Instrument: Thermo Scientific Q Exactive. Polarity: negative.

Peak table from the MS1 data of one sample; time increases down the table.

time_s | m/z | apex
364 | 390.294 | 9.7e4
364 | 449.239 | 8.4e4
364 | 459.260 | 8.0e4
365 | 447.066 | 7.8e4
365 | 417.322 | 7.7e4
365 | 551.449 | 4.2e4
366 | 122.022 | 1.4e5
366 | 171.027 | 1.0e5
366 | 627.975 | 1.0e5
366 | 273.134 | 9.5e4
366 | 411.991 | 9.3e4
366 | 844.962 | 8.0e4
366 | 211.059 | 7.4e4
366 | 109.030 | 3.9e4
366 | 129.000 | 3.7e4
366 | 389.291 | 3.0e5
366 | 283.028 | 2.6e5
366 | 328.984 | 2.1e5
366 | 82.003 | 1.5e5
366 | 186.038 | 1.1e5
366 | 180.038 | 7.7e4
366 | 586.973 | 7.3e4
366 | 157.031 | 6.9e4
366 | 135.045 | 6.6e4
366 | 762.960 | 6.5e4
366 | 409.208 | 6.4e4
366 | 200.945 | 3.5e4
367 | 566.043 | 2.0e5
367 | 246.981 | 1.6e5
367 | 648.045 | 1.2e5
367 | 730.049 | 8.0e4
367 | 619.019 | 7.8e4
367 | 301.166 | 7.4e4
367 | 731.011 | 7.3e4
367 | 142.966 | 7.0e4
367 | 265.075 | 2.6e5
367 | 307.997 | 2.6e5
367 | 168.066 | 1.5e5
367 | 614.985 | 7.2e4
367 | 118.041 | 6.8e4
367 | 337.187 | 6.3e4
368 | 238.031 | 2.1e5
368 | 305.160 | 1.5e5
368 | 141.178 | 9.8e4
368 | 519.347 | 9.7e4
368 | 163.024 | 8.4e4
368 | 197.048 | 7.1e4
368 | 417.249 | 6.2e4
368 | 261.134 | 6.1e4
368 | 484.039 | 2.7e5
368 | 472.003 | 1.7e5
368 | 419.228 | 1.5e5
368 | 453.234 | 1.3e5
368 | 241.108 | 1.1e5
368 | 293.176 | 1.0e5
368 | 431.228 | 9.7e4
368 | 403.233 | 8.5e4
368 | 395.192 | 7.5e4
368 | 405.213 | 7.5e4
368 | 199.009 | 7.4e4
368 | 377.181 | 7.3e4
368 | 349.187 | 6.5e4
368 | 333.192 | 6.3e4
368 | 403.040 | 6.2e4
368 | 461.239 | 5.0e4
368 | 169.012 | 4.7e4
368 | 350.045 | 4.5e4
369 | 225.994 | 3.3e5
369 | 97.066 | 1.8e5
369 | 333.155 | 1.7e5
369 | 410.061 | 1.5e5
369 | 120.017 | 1.3e5
369 | 352.213 | 1.2e5
369 | 309.068 | 1.2e5
369 | 299.150 | 1.1e5
369 | 321.155 | 1.1e5
369 | 461.275 | 8.8e4
369 | 165.028 | 7.9e4
369 | 319.176 | 7.8e4
369 | 535.290 | 7.8e4
369 | 449.239 | 7.8e4
369 | 435.223 | 7.6e4
369 | 373.186 | 7.2e4
369 | 347.171 | 7.0e4
369 | 217.108 | 6.5e4
369 | 167.071 | 6.4e4
369 | 432.043 | 6.3e4
369 | 479.286 | 6.2e4
369 | 137.028 | 6.0e4
369 | 391.071 | 5.8e4
369 | 151.051 | 5.3e4
369 | 109.066 | 3.8e4
369 | 379.197 | 2.7e5
369 | 437.239 | 1.8e5
369 | 99.045 | 1.8e5
369 | 164.039 | 1.7e5
369 | 259.091 | 1.4e5
369 | 215.065 | 1.4e5
369 | 375.202 | 1.3e5
369 | 246.041 | 1.2e5
